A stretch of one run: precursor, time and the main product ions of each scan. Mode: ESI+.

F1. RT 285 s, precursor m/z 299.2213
105.0337: 10;
107.0857: 5;
109.1013: 10;
119.0856: 6;
121.1013: 6;
133.1011: 5;
137.0959: 10;
147.1166: 7;
151.1115: 27;
155.1064: 6;
163.0751: 8;
165.1272: 6;
263.2000: 77;
281.2105: 100

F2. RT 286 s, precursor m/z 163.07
105.0337: 90;
116.9663: 22;
139.9820: 100

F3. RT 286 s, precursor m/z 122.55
100.0248: 31;
105.0343: 33;
107.0494: 20;
116.9663: 100;
117.9655: 26

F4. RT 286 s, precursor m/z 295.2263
105.0701: 26;
107.0857: 53;
109.1013: 42;
111.0806: 26;
121.1013: 37;
125.0961: 47;
133.1012: 40;
135.1167: 40;
147.1168: 32;
149.1323: 29;
151.1114: 31;
161.1324: 28;
277.2155: 100;
295.2260: 35

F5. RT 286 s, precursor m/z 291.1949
109.1014: 36;
119.0856: 23;
137.0959: 54;
145.1012: 24;
163.1115: 43;
165.0908: 24;
171.1164: 18;
173.0957: 20;
179.1067: 26;
189.1273: 29;
207.1377: 88;
245.1896: 58;
273.1845: 40;
291.1947: 100

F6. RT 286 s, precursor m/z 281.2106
107.0857: 12;
109.1014: 18;
119.0857: 9;
121.1013: 9;
125.0962: 9;
133.1011: 8;
137.0960: 26;
147.1166: 11;
149.0958: 10;
151.1116: 66;
165.1271: 15;
207.1377: 8;
263.2001: 100;
281.2106: 91

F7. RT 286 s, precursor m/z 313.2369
107.0858: 24;
109.1014: 33;
119.0857: 26;
121.1012: 28;
125.0961: 48;
127.1118: 29;
133.1012: 28;
139.1116: 21;
147.1166: 23;
151.1116: 24;
179.1428: 48;
231.2103: 21;
277.2156: 94;
295.2256: 100

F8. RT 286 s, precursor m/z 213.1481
107.0857: 63;
109.1015: 16;
111.0806: 26;
111.1170: 45;
117.0703: 16;
121.1012: 47;
125.0960: 37;
131.0856: 17;
133.1011: 28;
135.1166: 37;
149.1323: 100;
159.1165: 50;
177.1635: 17;
195.1742: 20

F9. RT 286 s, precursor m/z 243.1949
107.0857: 30;
109.1014: 100;
111.0808: 15;
119.0856: 32;
121.1013: 22;
123.1168: 68;
125.0963: 17;
127.1118: 22;
133.1012: 52;
147.1165: 24;
179.1792: 34;
189.1635: 90;
197.1896: 24;
207.1740: 25

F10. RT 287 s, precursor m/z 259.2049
105.0701: 41;
119.0860: 26;
123.0441: 47;
133.1013: 28;
143.0853: 28;
147.1166: 55;
159.1167: 33;
161.1321: 58;
173.1324: 37;
179.1065: 50;
185.1317: 32;
199.1476: 28;
241.1948: 52;
259.2050: 100

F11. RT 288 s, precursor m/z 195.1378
105.0338: 60;
105.0702: 21;
107.0858: 67;
117.0699: 33;
121.1013: 36;
131.0855: 42;
133.1011: 88;
135.0804: 19;
135.1167: 100;
149.1323: 74;
159.1167: 65;
167.0700: 58;
177.1272: 47;
195.1378: 89

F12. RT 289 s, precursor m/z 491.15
105.0337: 82;
149.0595: 100;
150.0629: 5;
197.0119: 10;
215.0226: 4;
267.0535: 12;
273.0772: 5;
327.0530: 4;
334.0955: 57;
345.0638: 5;
371.0795: 29;
389.0897: 3;
475.1056: 77;
476.1090: 11

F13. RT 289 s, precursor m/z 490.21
105.0338: 83;
149.0596: 100;
150.0627: 4;
197.0118: 10;
229.0742: 4;
267.0536: 12;
273.0775: 7;
327.0528: 4;
334.0956: 64;
345.0643: 5;
371.0798: 30;
389.0906: 5;
475.1057: 77;
476.1095: 7

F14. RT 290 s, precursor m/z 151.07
105.0338: 73;
106.0371: 54;
107.0394: 100

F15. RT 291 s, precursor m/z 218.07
105.0337: 100;
179.0012: 10;
197.0119: 56;
215.0224: 20

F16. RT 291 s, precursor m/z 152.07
105.0338: 6;
106.0371: 24;
107.0396: 9;
108.0413: 23;
152.0676: 100

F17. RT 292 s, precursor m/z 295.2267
105.0701: 40;
107.0858: 63;
109.1014: 44;
119.0857: 47;
121.1012: 45;
123.0804: 39;
125.0962: 58;
133.1011: 53;
135.1167: 56;
141.1272: 55;
151.1115: 52;
161.1322: 41;
249.2212: 52;
277.2159: 100

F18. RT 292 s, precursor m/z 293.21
105.0700: 8;
109.1015: 8;
119.0856: 9;
123.0804: 12;
131.0855: 8;
133.1013: 10;
137.0959: 10;
149.0959: 13;
151.1116: 100;
163.1115: 13;
177.1272: 15;
223.1326: 10;
275.2001: 16;
293.2103: 37

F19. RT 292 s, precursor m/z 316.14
105.0337: 24;
106.0371: 15;
149.0596: 100;
150.0629: 97

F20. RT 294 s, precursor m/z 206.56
105.0338: 100;
179.0013: 13;
197.0119: 53

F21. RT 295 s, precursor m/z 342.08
105.0338: 100;
106.0371: 5;
149.0596: 84;
150.0631: 5;
150.9839: 8;
182.9737: 3;
212.9840: 8;
220.9890: 7;
238.9995: 17;
265.0154: 14;
282.2680: 5;
283.0258: 31

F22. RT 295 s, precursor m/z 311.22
107.0857: 17;
109.1015: 20;
111.0807: 14;
119.0857: 12;
121.1012: 19;
123.0805: 10;
125.0962: 23;
135.1167: 13;
137.0959: 14;
149.0959: 10;
151.1117: 15;
163.1116: 11;
275.2001: 32;
293.2107: 100

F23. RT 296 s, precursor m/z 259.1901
107.0857: 18;
117.0913: 4;
125.0961: 100;
135.0804: 10;
143.1065: 15;
153.0909: 11;
171.1013: 23;
189.1119: 54

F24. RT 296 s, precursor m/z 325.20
105.0338: 7;
105.0702: 14;
107.0858: 31;
109.0649: 7;
109.1014: 80;
119.0857: 9;
121.1012: 10;
123.0805: 7;
123.1169: 15;
125.0961: 61;
133.1011: 100;
135.1167: 7;
151.1116: 69;
169.1221: 8

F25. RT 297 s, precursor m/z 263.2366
105.0701: 19;
107.0858: 22;
109.1014: 54;
119.0856: 23;
121.1012: 30;
123.1168: 29;
133.1011: 35;
135.1167: 24;
147.1167: 31;
149.1323: 25;
161.1323: 30;
175.1479: 24;
245.2260: 100;
263.2365: 97

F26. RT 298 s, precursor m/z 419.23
123.0077: 13;
141.0181: 60;
159.0286: 58;
169.0129: 64;
187.0235: 100;
197.0806: 3;
215.0183: 14;
225.0755: 4;
243.0859: 4;
419.2330: 23

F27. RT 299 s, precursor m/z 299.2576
107.0858: 39;
109.1014: 100;
111.1171: 43;
119.0857: 36;
121.1013: 37;
123.1169: 76;
133.1013: 61;
135.1168: 37;
137.1323: 47;
141.1272: 60;
147.1166: 48;
155.1430: 87;
161.1325: 45;
245.2258: 64

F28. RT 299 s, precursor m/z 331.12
105.0337: 30;
121.0284: 42;
149.0595: 100;
165.0544: 93

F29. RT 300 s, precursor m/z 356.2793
109.1014: 44;
127.1118: 23;
128.1433: 23;
137.0957: 22;
154.1224: 90;
169.1223: 58;
172.1330: 93;
196.1330: 39;
261.2206: 27;
278.2476: 22;
279.2315: 46;
296.2578: 100;
338.2712: 22;
356.2787: 65

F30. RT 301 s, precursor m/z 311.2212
105.0701: 6;
107.0858: 10;
109.1014: 9;
121.1012: 8;
125.0961: 20;
142.9386: 7;
149.0960: 8;
153.0910: 7;
163.1115: 9;
167.1065: 13;
169.1224: 7;
247.2057: 7;
275.2004: 19;
293.2107: 100

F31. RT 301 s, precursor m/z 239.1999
105.0337: 20;
107.0858: 22;
109.1014: 81;
111.1170: 20;
119.0857: 28;
121.1013: 34;
123.1169: 46;
133.1011: 41;
137.0960: 21;
137.1323: 26;
147.1166: 38;
193.1951: 19;
203.1792: 100;
221.1897: 42

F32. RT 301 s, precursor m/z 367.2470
107.0857: 63;
109.1015: 100;
119.0857: 46;
121.1013: 40;
123.0807: 42;
125.0961: 36;
133.1011: 59;
151.1116: 54;
163.1115: 39;
177.1270: 44;
195.0990: 39;
275.2001: 76;
331.1892: 35;
367.2466: 82

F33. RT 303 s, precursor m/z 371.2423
107.0858: 19;
109.1014: 19;
111.0806: 4;
125.0961: 100;
127.1118: 46;
135.0807: 8;
143.1067: 5;
153.0909: 7;
171.1014: 21;
189.1118: 33;
227.1274: 11;
371.2407: 10

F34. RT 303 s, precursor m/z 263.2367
107.0857: 20;
109.1014: 52;
119.0856: 24;
121.1012: 34;
123.1169: 29;
133.1011: 41;
135.1167: 27;
147.1166: 32;
149.1323: 22;
161.1322: 29;
163.1478: 19;
175.1479: 22;
245.2259: 100;
263.2364: 95

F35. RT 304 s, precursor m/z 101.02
101.0236: 100;
101.0600: 17;
101.0721: 2;
101.0792: 11

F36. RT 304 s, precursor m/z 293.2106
107.0858: 15;
119.0856: 13;
121.1012: 16;
123.0806: 14;
145.1011: 14;
149.0960: 42;
151.1116: 31;
159.1166: 13;
163.1115: 53;
179.1427: 19;
223.1325: 44;
247.2053: 20;
275.2000: 38;
293.2104: 100

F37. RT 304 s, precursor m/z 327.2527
107.0858: 40;
109.1013: 56;
111.1169: 33;
121.1012: 31;
123.1169: 29;
125.0961: 42;
133.1011: 31;
135.1167: 25;
147.1164: 28;
193.1221: 100;
245.2255: 25;
291.1951: 30;
291.2312: 57;
327.2511: 29

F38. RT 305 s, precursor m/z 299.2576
107.0858: 47;
109.1014: 98;
111.1171: 50;
119.0856: 43;
121.1013: 35;
123.1169: 85;
133.1012: 55;
135.1168: 30;
137.1322: 38;
141.1273: 100;
147.1165: 47;
155.1428: 92;
161.1325: 35;
245.2257: 66

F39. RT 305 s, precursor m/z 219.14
121.1011: 7;
124.0462: 10;
131.0542: 6;
133.0698: 6;
159.1039: 7;
160.1004: 9;
169.1057: 30;
173.1187: 7;
178.1112: 61;
187.1166: 100;
196.1218: 48;
203.1429: 7;
205.1274: 10;
219.1378: 8

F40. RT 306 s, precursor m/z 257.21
107.0858: 73;
109.1014: 97;
111.1170: 33;
119.0856: 36;
121.1013: 37;
123.1169: 67;
133.1012: 59;
137.1323: 40;
147.1166: 41;
193.1949: 37;
203.1793: 100;
211.2054: 37;
221.1895: 29;
257.2108: 34

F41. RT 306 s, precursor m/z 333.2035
105.0337: 13;
106.0369: 7;
107.0857: 3;
109.1014: 4;
121.1011: 4;
149.0596: 100;
150.0629: 79;
235.1326: 8;
280.2337: 3;
315.1927: 8;
333.2030: 54

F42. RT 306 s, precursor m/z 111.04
111.0442: 34;
111.0806: 100

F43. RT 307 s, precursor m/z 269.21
107.0858: 23;
109.1014: 61;
119.0856: 20;
121.1014: 32;
123.1167: 21;
125.0962: 15;
127.1116: 24;
133.1011: 21;
135.1168: 34;
141.0908: 100;
149.1321: 25;
153.1268: 17;
233.1892: 18;
251.2002: 45

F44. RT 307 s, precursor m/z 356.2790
109.1013: 6;
121.1013: 9;
135.1168: 8;
142.1589: 100;
167.1429: 6;
184.1694: 22;
233.2258: 8;
261.2208: 17;
278.2473: 13;
279.2313: 6;
296.2579: 64;
320.2583: 6;
338.2688: 14;
356.2791: 23

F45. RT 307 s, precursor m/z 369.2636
105.0701: 11;
107.0858: 22;
109.1014: 10;
119.0857: 11;
121.1013: 27;
133.1011: 13;
135.1167: 38;
147.1167: 9;
149.1323: 14;
151.1116: 14;
161.1323: 19;
163.1115: 7;
179.1429: 100;
277.2158: 24

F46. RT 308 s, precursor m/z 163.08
105.0338: 23;
116.9663: 10;
119.0493: 100;
139.9820: 47

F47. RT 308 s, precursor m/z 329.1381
105.0337: 14;
119.0493: 34;
149.0596: 71;
163.0751: 100

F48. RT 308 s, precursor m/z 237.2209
107.0858: 37;
109.0649: 24;
109.1014: 47;
111.0806: 15;
111.1171: 16;
121.1013: 66;
123.1169: 34;
135.1167: 77;
137.1323: 23;
149.1324: 57;
163.1480: 38;
177.1635: 17;
219.2104: 97;
237.2208: 100

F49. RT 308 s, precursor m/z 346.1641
105.0337: 7;
119.0492: 24;
149.0596: 73;
163.0751: 100

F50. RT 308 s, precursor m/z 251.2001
107.0858: 25;
109.1014: 58;
111.0805: 16;
119.0855: 16;
121.1013: 27;
123.1166: 19;
127.1119: 15;
133.1013: 15;
135.1167: 26;
137.0958: 32;
141.0908: 100;
151.1115: 37;
233.1895: 13;
251.1990: 38

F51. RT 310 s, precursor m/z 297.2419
107.0858: 69;
109.1014: 83;
121.1013: 100;
123.1168: 64;
125.0961: 32;
135.1168: 67;
137.1324: 38;
149.0959: 41;
149.1323: 43;
155.1427: 76;
237.2399: 30;
243.2101: 42;
261.2208: 88;
279.2315: 80

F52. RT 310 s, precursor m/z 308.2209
107.0857: 8;
109.1014: 3;
125.0961: 11;
135.0804: 6;
138.1275: 5;
153.0909: 4;
164.1068: 34;
189.1120: 3;
192.1380: 100;
262.2157: 9;
290.2110: 55;
308.2226: 4

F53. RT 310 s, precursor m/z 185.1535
107.0857: 36;
109.1014: 16;
111.0806: 21;
114.9565: 10;
115.0755: 11;
115.9641: 10;
117.9797: 11;
121.1012: 37;
125.0960: 20;
139.1117: 29;
149.1325: 55;
167.1065: 14;
167.1429: 24;
185.1533: 100

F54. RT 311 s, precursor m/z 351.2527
105.0702: 23;
107.0858: 39;
109.1014: 32;
119.0857: 19;
121.1013: 23;
125.0961: 16;
133.1012: 36;
135.1167: 26;
147.1167: 27;
151.1117: 100;
161.1322: 30;
165.1273: 16;
179.1427: 22;
277.2159: 61

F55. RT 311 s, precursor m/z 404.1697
105.0338: 68;
109.1014: 5;
149.0596: 100;
177.0544: 6;
221.0806: 17

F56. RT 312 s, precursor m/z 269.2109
107.0859: 29;
109.1015: 30;
121.1013: 43;
123.1169: 22;
125.0962: 100;
135.0805: 16;
135.1167: 30;
141.1272: 33;
155.1066: 54;
205.1947: 17;
215.1794: 16;
223.2056: 22;
233.1898: 18;
251.2004: 29

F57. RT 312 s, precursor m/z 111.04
111.0441: 35;
111.0807: 100;
111.0919: 17

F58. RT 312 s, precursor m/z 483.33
107.0857: 8;
109.1014: 8;
121.1013: 12;
123.0805: 15;
125.0962: 11;
135.1168: 12;
149.1323: 7;
189.1119: 7;
311.2576: 100;
401.3044: 19;
411.2890: 12;
419.3146: 8;
429.2994: 48;
447.3081: 22

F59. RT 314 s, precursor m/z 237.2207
107.0858: 40;
109.1014: 45;
111.0807: 11;
111.1172: 15;
121.1013: 64;
123.1169: 37;
135.1167: 73;
137.1323: 24;
149.1324: 46;
163.1479: 31;
177.1638: 12;
191.1791: 10;
219.2105: 100;
237.2210: 95

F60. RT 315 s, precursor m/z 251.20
105.0702: 20;
107.0857: 67;
109.1014: 63;
113.0599: 23;
121.1014: 100;
123.1168: 36;
135.0804: 21;
135.1168: 67;
139.1115: 28;
149.1324: 22;
205.1946: 31;
215.1790: 20;
233.1890: 34;
251.2006: 30

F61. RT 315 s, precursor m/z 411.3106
107.0858: 69;
109.1013: 80;
111.0807: 59;
119.0857: 43;
121.1014: 55;
125.0960: 71;
133.1011: 56;
135.1168: 48;
147.1165: 61;
149.1324: 51;
151.1116: 44;
165.1272: 49;
177.1267: 67;
277.2156: 100

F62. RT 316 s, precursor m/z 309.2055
107.0858: 37;
109.1014: 27;
125.0961: 20;
135.0804: 22;
151.1117: 18;
153.0908: 22;
165.0909: 100;
171.1016: 27;
177.1272: 15;
179.1064: 20;
193.1222: 42;
245.1897: 52;
263.2002: 32;
291.1950: 66

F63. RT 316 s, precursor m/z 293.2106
107.0859: 25;
109.1014: 21;
119.0856: 21;
121.1015: 22;
125.0962: 39;
133.1012: 22;
149.0960: 60;
151.1117: 99;
163.1117: 34;
177.1275: 25;
179.1428: 63;
247.2055: 28;
275.2004: 60;
293.2101: 100

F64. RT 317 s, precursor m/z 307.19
105.0338: 38;
105.0701: 13;
109.1014: 15;
123.0808: 20;
149.0596: 100;
151.1114: 14;
163.0751: 33;
165.0908: 14;
191.1064: 62;
205.1222: 14;
219.1375: 32;
243.1734: 22;
271.1690: 12;
289.1791: 22

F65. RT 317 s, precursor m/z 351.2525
105.0701: 34;
107.0858: 55;
109.1014: 29;
119.0856: 22;
121.1012: 27;
123.0052: 20;
125.0961: 27;
133.1011: 45;
135.1166: 25;
147.1165: 32;
149.1322: 22;
151.1116: 100;
161.1323: 41;
277.2155: 89

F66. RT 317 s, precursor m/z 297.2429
107.0858: 59;
109.1014: 64;
121.1013: 100;
123.1169: 38;
135.0804: 30;
135.1167: 56;
137.1324: 37;
139.1116: 28;
141.1272: 37;
149.0959: 47;
155.1429: 63;
243.2109: 33;
261.2210: 67;
279.2315: 64

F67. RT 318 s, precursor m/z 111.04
102.2567: 100

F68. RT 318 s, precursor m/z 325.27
138.9789: 32;
156.9895: 100;
213.0520: 20

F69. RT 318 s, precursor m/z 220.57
105.0338: 100;
106.0372: 4;
179.0013: 15;
197.0119: 61;
215.0224: 23

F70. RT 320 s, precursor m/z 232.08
105.0338: 100;
179.0012: 13;
197.0119: 67;
215.0223: 24

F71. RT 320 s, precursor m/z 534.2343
105.0338: 100;
106.0371: 16;
149.0596: 26;
163.0752: 51;
164.0786: 12;
184.0735: 3;
189.1126: 3;
193.0857: 3;
197.0119: 10;
227.1270: 6;
381.1014: 3;
503.1368: 51;
504.1402: 49;
505.1422: 13

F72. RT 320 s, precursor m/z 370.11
105.0338: 100;
163.0752: 55;
235.0049: 10;
253.0153: 14;
352.2834: 4;
357.0424: 7

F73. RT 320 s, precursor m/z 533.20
105.0338: 100;
109.1016: 4;
125.0961: 3;
163.0752: 61;
197.0117: 10;
215.0224: 5;
341.0696: 5;
362.1265: 9;
381.1009: 5;
399.1101: 5;
503.1372: 97;
504.1413: 10

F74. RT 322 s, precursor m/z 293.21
107.0858: 13;
119.0856: 11;
123.0806: 11;
125.0596: 14;
133.1010: 11;
145.1010: 10;
149.0959: 16;
151.1116: 49;
163.1115: 16;
177.1273: 12;
223.1327: 12;
247.2053: 28;
275.1999: 30;
293.2092: 100

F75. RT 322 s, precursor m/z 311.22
107.0858: 28;
109.1015: 33;
111.0444: 20;
121.1014: 28;
125.0598: 100;
125.0963: 27;
135.0802: 21;
135.1168: 20;
143.0705: 21;
149.0960: 20;
153.0545: 49;
247.2053: 64;
275.2003: 58;
293.2108: 90

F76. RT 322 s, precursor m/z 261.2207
107.0858: 27;
121.1012: 25;
131.0857: 21;
135.1169: 28;
145.1010: 20;
147.1166: 18;
149.0232: 21;
149.1320: 21;
159.1167: 18;
161.1320: 19;
163.1480: 21;
173.1324: 21;
243.2103: 100;
261.2208: 87

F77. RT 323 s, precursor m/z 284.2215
105.0701: 9;
107.0858: 45;
133.1011: 7;
189.1635: 18;
207.1741: 100;
235.1687: 6

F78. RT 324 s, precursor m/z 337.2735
105.0702: 16;
107.0858: 40;
109.1014: 75;
119.0857: 31;
121.1013: 35;
123.1170: 39;
133.1011: 32;
135.1168: 24;
137.1324: 17;
147.1168: 25;
149.1324: 16;
161.1324: 20;
175.1477: 13;
337.2736: 100

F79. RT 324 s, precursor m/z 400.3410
109.1013: 5;
123.1170: 3;
125.0959: 2;
137.1324: 2;
144.1017: 11;
221.2262: 1;
239.2366: 11;
257.2466: 2;
341.2682: 25;
400.3415: 100

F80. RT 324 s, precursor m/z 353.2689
107.0859: 68;
109.1014: 100;
121.1013: 71;
123.1169: 47;
125.0963: 31;
135.1167: 80;
147.1166: 37;
149.1325: 45;
153.1272: 49;
169.1222: 79;
183.1375: 30;
261.2211: 51;
279.2317: 36;
353.2680: 31

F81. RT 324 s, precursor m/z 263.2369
107.0858: 21;
109.1014: 64;
119.0858: 25;
121.1012: 28;
123.1169: 36;
133.1011: 35;
135.1168: 31;
147.1167: 31;
149.1323: 26;
161.1322: 32;
163.1480: 23;
175.1478: 21;
245.2260: 91;
263.2365: 100

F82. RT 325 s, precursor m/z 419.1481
105.0337: 23;
149.0596: 97;
209.0594: 23;
253.0855: 100

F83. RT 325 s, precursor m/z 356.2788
107.0858: 37;
109.1015: 32;
121.1013: 100;
131.0854: 26;
135.1167: 33;
139.1116: 43;
146.0965: 22;
149.0959: 26;
149.1322: 23;
167.1063: 23;
237.1488: 20;
261.2206: 21;
303.2309: 23;
321.2417: 69

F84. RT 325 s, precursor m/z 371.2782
107.0858: 5;
109.1014: 14;
121.1012: 7;
123.1168: 6;
125.0963: 4;
135.1168: 8;
147.1166: 7;
163.1479: 4;
169.1585: 8;
183.1377: 18;
251.2369: 6;
261.2209: 5;
279.2314: 8;
371.2763: 100

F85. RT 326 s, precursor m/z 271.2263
107.0859: 21;
109.1015: 39;
111.1169: 19;
113.0963: 100;
119.0859: 13;
121.1014: 16;
123.1168: 21;
133.1012: 23;
135.1167: 17;
137.1324: 15;
147.1166: 19;
161.1320: 16;
217.1950: 32;
235.2046: 12

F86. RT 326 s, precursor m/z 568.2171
105.0337: 13;
149.0595: 100;
193.0857: 13

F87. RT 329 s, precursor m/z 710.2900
105.0337: 20;
106.0370: 5;
163.0751: 19;
164.0786: 7;
365.1354: 55;
366.1388: 97;
367.1414: 100;
368.1440: 49

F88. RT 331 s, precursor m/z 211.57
105.0338: 100;
163.0751: 5;
179.0013: 18;
197.0119: 73

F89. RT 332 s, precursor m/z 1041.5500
102.0492: 5;
227.1246: 9;
298.1148: 6;
357.1468: 48;
365.1354: 100;
578.2141: 6

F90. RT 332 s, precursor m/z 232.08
105.0338: 100;
163.0751: 7;
179.0012: 11;
197.0119: 55;
215.0223: 21

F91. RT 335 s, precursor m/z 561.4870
109.1014: 46;
121.1012: 19;
123.1169: 27;
151.1479: 17;
293.2471: 26;
307.2625: 34;
321.2787: 27;
391.3559: 17;
405.3721: 27;
419.3877: 30;
463.3771: 18;
525.4639: 17;
543.4764: 48;
561.4868: 100

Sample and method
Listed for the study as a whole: Homo sapiens, Felis catus
Mass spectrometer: qExactive
Study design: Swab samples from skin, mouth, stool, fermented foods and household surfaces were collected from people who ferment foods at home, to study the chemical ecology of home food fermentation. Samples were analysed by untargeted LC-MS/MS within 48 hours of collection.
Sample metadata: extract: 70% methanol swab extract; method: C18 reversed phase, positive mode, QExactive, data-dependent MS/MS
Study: Fermentation Festival Samples GNPS
